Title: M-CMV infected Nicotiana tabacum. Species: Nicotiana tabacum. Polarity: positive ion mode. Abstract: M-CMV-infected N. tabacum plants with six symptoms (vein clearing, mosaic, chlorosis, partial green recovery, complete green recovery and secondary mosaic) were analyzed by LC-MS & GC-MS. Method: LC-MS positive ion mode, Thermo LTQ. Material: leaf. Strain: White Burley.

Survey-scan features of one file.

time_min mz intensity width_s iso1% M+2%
1.31 206.1 6.5e4 2 - -
1.31 256.2 6.2e4 2 17 -
1.31 227.2 2.2e4 2 - -
1.31 292.2 1.9e4 5 - -
1.31 129.1 1.5e4 4 - -
1.32 307.9 4.8e4 2 - -
1.32 146.2 2.4e4 4 - -
1.32 107.0 2.2e4 3 - -
1.33 159.1 6.8e4 19 - -
1.33 338.9 6.1e4 2 38 -
1.33 267.0 2.8e4 2 - -
1.33 288.1 2.0e4 4 - -
1.33 322.9 7.5e4 2 - -
1.33 341.0 6.9e4 3 - -
1.33 290.0 5.0e4 2 32 -
1.33 243.9 2.5e4 2 - -
1.33 319.4 2.5e4 2 - -
1.33 266.2 2.3e4 2 - -
1.33 289.2 2.3e4 2 - -
1.33 259.1 2.1e4 3 - -
1.33 447.1 2.1e4 2 - -
1.33 320.2 1.9e4 4 - -
1.33 513.4 1.8e4 2 - -
1.34 439.0 5.0e4 2 38 -
1.34 411.0 1.4e4 3 - -
1.35 274.2 2.7e4 3 - -
1.35 326.0 1.7e4 2 - -
1.35 201.1 1.6e4 17 - -
1.35 309.0 1.5e4 5 - -
1.35 214.2 1.5e4 2 - -
1.35 241.2 4.0e4 10 - -
1.35 177.1 2.5e4 2 - -
1.36 370.5 3.8e4 2 - -
1.37 208.1 2.6e4 2 - -
1.37 377.9 1.9e4 4 32 -
1.37 794.1 1.8e4 2 - -
1.37 375.1 1.5e4 3 - -
1.37 211.0 3.7e4 2 - -
1.37 270.1 2.7e4 2 - -
1.37 249.2 2.7e4 3 - -
